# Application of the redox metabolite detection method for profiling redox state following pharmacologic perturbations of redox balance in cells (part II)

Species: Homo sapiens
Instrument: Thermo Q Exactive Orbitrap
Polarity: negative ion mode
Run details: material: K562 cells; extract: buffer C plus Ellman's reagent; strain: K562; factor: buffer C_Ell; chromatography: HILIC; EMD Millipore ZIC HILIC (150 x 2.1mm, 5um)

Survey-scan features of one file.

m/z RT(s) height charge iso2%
335.062 541 1.6e5 - -
393.084 541 9.7e4 - -
397.080 542 5.6e5 1 -
401.058 542 4.5e5 - -
378.074 542 3.8e5 - -
227.104 542 3.7e5 1 -
842.172 542 3.7e5 - -
231.099 542 3.6e5 - -
793.177 542 3.5e5 - -
229.977 542 3.1e5 - -
181.029 542 2.7e5 - -
803.098 542 2.6e5 - -
353.073 542 2.2e5 - -
342.060 542 2.0e5 - -
245.031 542 1.9e5 - -
313.062 542 1.7e5 - -
321.047 542 1.7e5 - -
210.034 542 1.6e5 - -
283.265 542 1.4e5 - -
396.084 542 1.4e5 - -
118.005 542 1.3e5 - -
170.997 542 1.3e5 - -
203.021 542 1.3e5 - -
559.135 542 1.2e5 1 -
130.999 542 1.1e5 - -
134.047 542 1.1e5 - -
576.032 542 1.1e5 - -
163.062 542 1.1e5 - -
229.083 542 1.0e5 - -
239.060 542 9.1e4 - -
372.117 542 8.9e4 - -
223.029 542 8.2e4 - -
254.078 542 8.2e4 - -
137.987 542 7.9e4 - -
419.069 542 7.8e4 - -
607.939 542 7.0e4 - -
303.466 542 6.9e4 - -
226.018 542 6.9e4 - -
326.189 542 6.8e4 - -
379.016 542 6.8e4 - -
246.020 542 6.7e4 - -
305.065 542 6.2e4 - -
293.052 542 6.1e4 - -
664.157 542 6.0e4 - -
426.938 542 6.0e4 - -
493.125 543 1.7e5 - -
336.095 543 1.7e5 - -
287.017 543 1.3e5 - -
308.036 543 1.0e5 - -
562.037 543 7.9e4 - -
678.140 543 7.2e4 - -
385.147 543 7.0e4 - -
684.088 543 6.8e4 1 -
288.076 544 6.7e5 - -
169.014 544 2.2e5 - -
241.012 544 1.9e5 - -
698.083 544 1.7e5 1 -
662.606 544 1.5e5 - -
314.112 544 1.4e5 - -
129.056 544 1.4e5 - -
90.971 544 1.4e5 - -
523.099 544 1.3e5 - -
227.065 544 1.2e5 - -
282.029 544 1.1e5 - -
88.988 544 1.1e5 - -
185.112 544 9.8e4 - -
131.024 544 9.1e4 - -
277.944 544 8.7e4 - -
277.057 544 7.1e4 - -
335.096 544 7.0e4 - -
391.033 544 6.7e4 - -
239.140 544 6.5e4 - -
353.994 544 6.4e4 - -
275.089 545 2.8e5 - -
402.166 545 1.7e5 - -
276.064 545 1.7e5 - -
663.153 545 1.1e5 - -
239.065 545 1.0e5 - -
313.113 546 8.6e5 - -
363.075 546 5.2e5 1 -
73.570 546 3.0e5 - -
316.035 546 2.9e5 - -
994.187 546 2.9e5 - -
101.061 546 2.5e5 - -
73.568 546 2.2e5 - -
87.045 546 2.1e5 - -
257.078 546 1.8e5 - -
341.073 546 1.4e5 - -
387.079 546 1.4e5 - -
316.017 546 1.3e5 - -
380.048 546 1.2e5 - -
304.070 546 1.2e5 - -
336.105 546 1.2e5 - -
331.046 546 1.0e5 - -
299.045 546 9.2e4 - -
227.993 546 8.4e4 - -
459.170 546 8.2e4 - -
558.066 546 8.1e4 - -
362.078 546 7.8e4 - -
459.087 546 7.8e4 - -
277.144 546 7.5e4 - -
408.013 546 7.1e4 - -
395.065 546 7.0e4 - -
298.024 546 6.8e4 - -
329.078 546 6.5e4 - -
322.114 546 6.2e4 - -
269.249 546 6.0e4 - -
478.069 547 1.8e5 - -
381.111 547 7.0e4 - -
167.044 548 1.0e6 - -
146.059 548 8.1e5 - -
218.067 548 5.9e5 - -
130.087 548 4.9e5 - -
109.041 548 4.8e5 - -
375.038 548 4.5e5 1 -
292.059 548 3.0e5 - -
80.965 548 2.8e5 - -
343.077 548 2.8e5 1 -
220.179 548 2.7e5 - -
382.064 548 2.6e5 1 -
369.057 548 2.4e5 - -
339.058 548 1.5e5 - -
259.057 548 1.1e5 - -
305.052 548 1.1e5 - -
349.043 548 9.5e4 - -
624.228 548 8.8e4 - -
314.019 548 8.5e4 - -
286.981 548 8.5e4 - -
282.252 548 7.7e4 - -
390.049 548 7.5e4 - -
319.048 548 5.8e4 - -
341.052 550 5.8e5 1 -
665.070 551 1.4e5 - -
323.025 551 1.1e5 - -
265.000 551 9.5e4 - -
390.998 551 9.4e4 - -
125.006 555 1.0e6 - -
174.997 555 8.7e5 - -
229.977 555 5.0e5 - -
79.957 555 3.6e5 - -
624.069 556 6.0e5 1 16
300.058 556 1.1e5 - -
500.054 556 8.9e4 - -
521.033 557 4.1e5 - -
501.047 557 3.6e5 - -
647.140 558 1.3e5 - -
471.106 558 6.2e4 - -
174.708 559 6.8e5 - -
361.048 559 3.5e5 - -
648.142 559 3.4e5 - -
646.051 560 8.9e4 - -
86.001 561 9.2e5 - -
88.040 561 8.8e5 - -
350.050 561 8.6e5 - -
374.043 561 7.5e5 - -
351.080 561 6.3e5 - -
231.062 561 5.5e5 1 -
375.015 561 4.1e5 - -
351.040 562 2.1e5 - -
514.019 562 9.4e4 - -
682.132 562 5.8e4 1 -
117.008 563 7.0e5 - -
469.018 563 3.9e5 - -
501.216 563 3.9e5 - -
498.041 565 6.6e4 - -
566.041 565 6.3e4 - -
173.009 566 7.1e5 - -
549.059 566 7.1e5 - -
535.027 566 7.0e5 - -
253.002 566 6.7e5 - -
261.073 566 4.9e5 1 -
394.017 566 2.9e5 - -
389.015 567 1.0e5 - -
234.992 567 6.6e4 - -
157.014 568 8.6e5 - -
375.015 568 4.2e5 - -
393.014 568 3.7e5 - -
520.036 568 3.2e5 - -
603.085 568 3.0e5 - -
487.201 569 9.2e4 1 -
698.181 569 6.7e4 1 -
550.062 569 6.2e4 - -
197.007 570 7.8e5 - -
207.015 570 7.0e5 - -
565.038 570 4.7e5 - -
573.032 570 4.2e5 1 -
529.086 570 4.1e5 1 -
571.055 570 3.3e5 1 -
478.069 570 2.8e5 1 -
324.094 570 2.2e5 - -
346.057 570 2.1e5 - -
506.097 570 2.1e5 - -
373.029 570 1.8e5 - -
229.977 571 9.8e5 1 1
663.153 571 8.0e4 1 -
372.032 571 6.0e4 - -
182.009 572 5.8e5 - -
281.249 572 2.8e5 - -
396.999 572 2.8e5 1 -
84.009 572 2.5e5 - -
